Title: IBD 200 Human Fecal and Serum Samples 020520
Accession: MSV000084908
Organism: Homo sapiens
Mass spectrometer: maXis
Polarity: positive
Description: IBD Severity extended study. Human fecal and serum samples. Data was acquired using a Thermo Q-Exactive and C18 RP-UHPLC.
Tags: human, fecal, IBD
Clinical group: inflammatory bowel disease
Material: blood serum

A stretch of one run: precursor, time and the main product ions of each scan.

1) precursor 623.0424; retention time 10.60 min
strong (>30%): 477.9874 540.0068 558.0169
medium (5-30%): 331.9523 351.9602 393.9713 413.9779 415.9765 455.9851 475.9943 478.9836 541.0135
weak (<5%): 269.9343 290.9298 395.9610 457.9787 559.0219

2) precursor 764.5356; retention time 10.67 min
strong (>30%): 623.5024 624.5095
medium (5-30%): 184.0755 239.2404 313.2696 625.5102
weak (<5%): 79.0537 83.0846 95.0866 104.8594 119.0859 123.1142 165.1040 181.0846 201.1293 309.1279 339.1420 354.2818 365.2062 367.1746 385.2810 391.2170 423.1656 626.5214 637.4700 709.5303 761.5723 761.6270

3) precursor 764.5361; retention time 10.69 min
strong (>30%): 623.5038 624.5069
medium (5-30%): 184.0741 625.5070
weak (<5%): 79.0537 97.1024 109.0653 109.1002 117.0706 129.0682 131.0853 145.0994 151.1504 159.1148 165.0045 175.1543 205.1148 209.0755 233.1147 239.2315 293.1339 311.1400 313.2723 354.2782 370.1509 431.1994 454.2910 637.4677

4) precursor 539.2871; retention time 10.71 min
strong (>30%): 123.0420 237.1105 264.2688 282.2784 283.2827 537.2568
medium (5-30%): 115.9628 137.0584 179.0680 181.0828 193.0851 195.1021 209.0791 210.0822 235.1298 251.1252 253.1048 267.1189 281.2961 293.1314 295.1537 299.3046 309.1249 311.1420 351.1767 407.2066 536.6135 537.3021

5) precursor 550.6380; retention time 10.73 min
strong (>30%): 83.0863 173.1366 185.1362 235.1321

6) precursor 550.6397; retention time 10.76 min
strong (>30%): 111.0038 123.0400 175.1161 181.0828 209.0897 211.0948 235.1290 237.1085 265.1020 547.3454

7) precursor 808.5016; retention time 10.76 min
strong (>30%): 184.0730
medium (5-30%): 123.0413 146.9797 185.0785 552.2458 625.5146 637.4854 638.4814 804.5645
weak (<5%): 750.5817

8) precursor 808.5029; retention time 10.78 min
strong (>30%): 184.0733
medium (5-30%): 107.9640 185.0799 185.9868 209.0763 321.2357 487.2198 604.9830 621.4922 626.5950 663.4918 749.5630 804.5498 805.5455

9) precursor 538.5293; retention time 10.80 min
strong (>30%): 236.2374 264.2679
medium (5-30%): 252.2675 254.2481 265.2722 282.2776
weak (<5%): 123.0407 153.9772 163.0732 175.0337 223.0921 224.2383 237.1098 237.2421 238.2461 249.1096 255.2405 256.2645 263.1265 266.2732 277.1379 283.2754 387.2008 424.2219 502.5003 503.4997 520.5076 535.2655

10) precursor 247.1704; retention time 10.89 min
strong (>30%): 124.0875
medium (5-30%): 76.9155 83.0603 125.0902 135.9676 148.0845

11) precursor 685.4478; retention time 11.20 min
strong (>30%): 158.9641 181.0833 197.0781 226.9531 237.1103 244.9478 277.1439 284.9598 295.1162 437.1974 683.4333 683.6313

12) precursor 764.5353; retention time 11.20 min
strong (>30%): 623.5013 624.5080
medium (5-30%): 109.1030 158.9622 159.1165 226.9491 295.1485 354.2857 625.5159 639.4928
weak (<5%): 140.0717 151.0790 386.2760 543.5381 761.5719

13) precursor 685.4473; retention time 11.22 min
strong (>30%): 685.4357

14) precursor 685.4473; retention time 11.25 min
strong (>30%): 685.4360

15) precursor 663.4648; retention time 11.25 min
strong (>30%): 495.2663 496.2694 551.3277 607.3932
medium (5-30%): 383.1459 439.2004 552.3329 608.3938 609.3860 663.4561
weak (<5%): 226.9467 440.2095 495.1198 497.2610 551.9850 553.3353 554.3486

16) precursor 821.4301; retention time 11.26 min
strong (>30%): 685.4341 686.4433
medium (5-30%): 519.2659 687.4448
weak (<5%): 158.9639 238.0778 469.2711 766.4594

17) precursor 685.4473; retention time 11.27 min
strong (>30%): 685.4357

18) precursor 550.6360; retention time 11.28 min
strong (>30%): 550.6292
medium (5-30%): 123.0422 226.9473 237.1070 265.1018 457.4125

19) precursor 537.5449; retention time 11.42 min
strong (>30%): 282.2789
medium (5-30%): 281.2964 283.2833 299.3050
weak (<5%): 90.9778 177.0896 179.0686 181.0801 209.0627 223.0602 231.1420 235.1359 237.1116 251.1180 254.9833 261.1452 284.2923 300.3063 307.1100 309.1274 351.2109 353.1566 393.1883 420.9336 423.2344 535.2742

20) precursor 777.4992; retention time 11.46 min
strong (>30%): 641.5117 642.5087
medium (5-30%): 156.9817 158.9619 181.0808 184.0740 208.8918 226.9526 340.9635 489.4156 497.2700 641.4344 643.5233

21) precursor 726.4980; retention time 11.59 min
strong (>30%): 685.4353 686.4406
medium (5-30%): 216.9245 226.9528 641.5120 687.4399
weak (<5%): 132.9856 271.1259 323.1459 411.2134 496.2751 515.4598 642.5156 688.4529 723.3922

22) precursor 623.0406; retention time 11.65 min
strong (>30%): 477.9902 540.0067
medium (5-30%): 125.9904 200.9506 216.9184 226.9460 277.1490 293.1324 295.1481 311.9424 373.9634 393.9620 417.9771 455.9837 457.9905 475.9958 558.0121 621.5372

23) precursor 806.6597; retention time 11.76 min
strong (>30%): 806.6490
medium (5-30%): 177.1097 184.0697 198.9622 216.9236 217.0372 226.9524 264.2659 301.0921 323.1465 351.1795 630.6041
weak (<5%): 499.9629 631.3201

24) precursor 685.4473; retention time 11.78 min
strong (>30%): 685.4386
weak (<5%): 64.9770 123.0397 133.9840 181.0845 211.0310 219.0305 279.1184 281.1045 295.1472

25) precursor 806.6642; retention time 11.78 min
strong (>30%): 158.9644 184.0682 216.9287 226.9506 264.2681 357.1559 367.1678 369.1668 630.6331 669.3669

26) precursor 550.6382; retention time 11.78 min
strong (>30%): 64.9779 95.0851 123.0391 161.0917 181.0798 209.0764 237.1118 251.1240 266.2832 287.1216 344.2276 351.1806 421.1794 547.3722
medium (5-30%): 267.2914 532.5580

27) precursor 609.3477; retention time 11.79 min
strong (>30%): 107.9655 158.9616 193.0835 195.0943 200.9480 209.0789 223.0942 237.1016 249.1054 265.1047 323.1454 339.1414 352.1815 596.3508 606.2875 607.3586

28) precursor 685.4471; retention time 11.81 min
strong (>30%): 685.4371
medium (5-30%): 226.9510 683.6157
weak (<5%): 163.0742 267.1152 295.1605 325.1600 382.1839 383.2045 683.4230 683.5414

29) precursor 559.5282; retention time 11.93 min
strong (>30%): 90.9773 123.0424 158.9621 256.9606 263.1584 347.1842 359.2208 493.2440

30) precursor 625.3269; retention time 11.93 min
strong (>30%): 622.0300 623.0294
medium (5-30%): 393.9749 455.9938 540.0051 558.0258
weak (<5%): 123.0424 207.9160 225.0727 226.9491 237.0765 247.9295 311.1500 395.9657 413.9716 415.9717 418.9787 457.9766 475.9906 477.9880 541.0139 623.2998

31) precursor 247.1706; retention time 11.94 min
strong (>30%): 124.0860 148.0857
medium (5-30%): 66.0348 83.0598 107.0600
weak (<5%): 165.1137

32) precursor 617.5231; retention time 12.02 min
strong (>30%): 540.0062 615.5858
medium (5-30%): 120.9894 123.0369 137.0600 158.9609 169.0459 191.0293 226.9444 291.9427 329.1682 336.9476 369.1881 385.1884 400.1801 455.9891 558.0220 614.2837 615.4104 615.4747

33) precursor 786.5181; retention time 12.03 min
strong (>30%): 164.0085 184.0734 623.5071 645.4852 646.4877 743.4655 744.4617
medium (5-30%): 120.9677 124.0869 132.9843 144.0031 145.9960 185.0750 216.9253 226.9513 415.2204 433.2379 617.5134 618.5259 624.5052 647.4941 649.5213 745.4724
weak (<5%): 741.2969

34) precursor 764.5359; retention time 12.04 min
strong (>30%): 623.5020 624.5052
medium (5-30%): 226.9494 313.2732 385.2734 625.5125 626.5164
weak (<5%): 95.0856 119.0874 123.0803 156.1872 158.9619 159.1112 167.9834 181.0803 184.0728 216.9226 239.2325 282.2826 364.2201 425.2086 618.5260 643.5203 709.5164 727.4655

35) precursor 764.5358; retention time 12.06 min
strong (>30%): 623.5028 624.5063
medium (5-30%): 239.2394 313.2730 625.5080
weak (<5%): 71.0873 81.0694 91.0551 93.0703 95.0840 105.0673 107.0834 109.1015 117.0719 119.0866 131.0838 135.1147 143.0825 159.1185 167.9784 184.0719 226.9521 354.2787 355.2826 385.2737 626.5125 643.5262 727.4772

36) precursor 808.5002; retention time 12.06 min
strong (>30%): 184.0728
medium (5-30%): 80.9476 146.9773 164.0071 216.9210 226.9495 552.2662 626.5857 644.5361 671.5000 672.5089 748.5576 750.5685 751.5773 765.4331 769.4749 805.5743
weak (<5%): 751.5372

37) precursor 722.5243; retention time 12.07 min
strong (>30%): 359.2582 364.2612
medium (5-30%): 81.0696 91.0535 93.0702 95.0855 97.0642 117.0696 119.0866 121.1015 131.0845 133.1004 135.1160 184.0737 226.9495 266.2829 279.2695 360.2617 365.2641 540.4772 581.4942
weak (<5%): 79.0542 80.9477 201.1633 216.9233 361.2695 438.2995 664.4671

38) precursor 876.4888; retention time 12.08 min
strong (>30%): 808.4874 809.4979
medium (5-30%): 184.0738 216.9199 643.5244 792.4960 808.5825 809.5841 809.6533 810.4949 810.6479 811.4971
weak (<5%): 414.1866 644.5701

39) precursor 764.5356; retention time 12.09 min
strong (>30%): 623.5043 624.5081
medium (5-30%): 625.5120
weak (<5%): 91.0552 93.0686 95.0853 105.0685 107.0861 109.1014 117.0699 119.0845 121.0998 131.0847 133.1013 145.1009 159.1157 164.0070 171.1154 184.0731 201.1639 239.2380 240.2373 282.2784 313.2739 354.2806 385.2734 626.5128 643.5336

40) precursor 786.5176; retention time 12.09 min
strong (>30%): 164.0081 184.0734 645.4867 646.4888 743.4614
medium (5-30%): 120.9661 185.0767 487.2221 623.5035 624.5029 647.4929 649.5198 650.5197 744.4641 745.4614
weak (<5%): 109.1007 123.1191 125.0009 145.9978 239.2359 354.2789 385.2738 415.2251 416.2256 625.5048 648.4928 663.5034 664.5051

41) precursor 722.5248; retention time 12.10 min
strong (>30%): 359.2586
medium (5-30%): 91.0547 93.0702 119.0859 121.1020 131.0853 133.1009 135.1161 145.1014 159.1145 184.0709 201.1622 226.9547 266.2849 279.2693 360.2611 361.2693 364.2610 365.2635 540.4768 581.4974 664.4632 665.4739
weak (<5%): 95.0863 117.0706 183.1178 197.1276 685.4401

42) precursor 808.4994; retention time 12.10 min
strong (>30%): 184.0733
medium (5-30%): 671.5021 750.5787
weak (<5%): 86.0981 146.9822 164.0078 167.9811 185.0783 185.9911 216.9200 373.2105 415.2202 487.2166 552.2425 603.5328 624.5702 625.5630 626.5840 627.5809 672.4974 748.5621 749.5170 749.5727 751.5761 752.5866 765.4462 769.4868 804.5630

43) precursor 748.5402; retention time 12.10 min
strong (>30%): 359.2581
medium (5-30%): 93.0694 107.0835 119.0849 120.9643 131.0852 159.1162 164.0071 184.0722 360.2596 361.2689 390.2748 391.2779 482.2690 604.4779 607.5082 701.4526 702.4529 745.4991
weak (<5%): 95.0851 121.1009 129.0652 135.1145 145.0998 185.0740 185.1333 582.5018 744.4938

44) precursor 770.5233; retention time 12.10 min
strong (>30%): 164.0067 184.0727 625.5049 626.5176 629.4891 727.4681 728.4694 767.4817
medium (5-30%): 85.1018 95.0858 120.9674 216.9215 226.9507 461.2082 462.2135 607.5116 624.5056 627.5297 628.5345 630.5001 643.5214 649.5262 709.5188 710.5303 729.4807 766.4860 768.4824 768.5839

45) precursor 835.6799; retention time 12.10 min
strong (>30%): 184.0735 650.5836 652.5987 653.6008 766.4765 774.5814 776.5943 777.6004 833.6473
medium (5-30%): 86.0971 146.9811 216.9208 441.2344 628.6015 651.5365 651.5876 654.6097 655.6127 767.4845 768.4806 775.5732 778.6055 779.5994 780.6261

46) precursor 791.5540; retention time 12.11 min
strong (>30%): 184.0726 649.5179
medium (5-30%): 120.9658 164.0081 185.0761 624.5096 646.4907 647.4909 650.5253 651.5272 744.4671 745.4734 787.5085 788.5186
weak (<5%): 93.0684 95.0846 165.0107 186.0752 339.2837 385.2715 623.4973 625.5136 645.4915 648.4913 652.5179 743.4630 746.4706 789.5157

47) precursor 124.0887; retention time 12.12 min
strong (>30%): 79.0545 106.0645 107.0704 121.0871 122.0962
medium (5-30%): 77.0377 80.0555 92.0492 93.0552 94.0645 104.0484 105.0458 108.0759 120.0803

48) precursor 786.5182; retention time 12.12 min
strong (>30%): 184.0735 645.4868
medium (5-30%): 120.9663 164.0084 185.0763 623.5059 646.4894 649.5207 743.4621 744.4672
weak (<5%): 145.9957 186.0786 226.9527 385.2741 415.2218 487.2227 624.5080 625.5080 647.4880 650.5236 663.4964 723.5410 745.4690

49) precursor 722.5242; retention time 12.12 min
strong (>30%): 184.0733 359.2582
medium (5-30%): 97.0637 119.0850 129.0533 133.1023 201.1656 226.9508 266.2865 279.2674 360.2622 361.2632 364.2603 365.2656 540.4792 581.4957 582.4978 664.4684 665.4703
weak (<5%): 135.1189 146.9840 159.1161 161.1304 216.9228 280.2692 310.9263 438.2934 541.4742

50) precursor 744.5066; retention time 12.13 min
strong (>30%): 164.0076 184.0727 359.2581 603.4724 701.4523 702.4585
medium (5-30%): 93.0694 117.0700 120.9676 123.1189 131.0847 149.1330 200.9523 226.9529 336.9263 360.2562 388.2664 390.2808 417.2356 461.2076 581.4921 600.5046 603.5418 604.4743 605.4821 607.5128 683.5065 742.5760

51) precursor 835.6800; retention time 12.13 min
strong (>30%): 184.0737 652.6017 774.5788 776.5955 777.5963 833.6511
medium (5-30%): 86.0976 146.9812 226.9516 294.9409 362.9276 430.9111 650.5862 651.5330 651.5901 653.6010 654.6157 655.6130 766.4761 775.5356 775.5856 776.5209 778.6060
weak (<5%): 498.9028 566.8923 630.5642 767.4692 779.6180
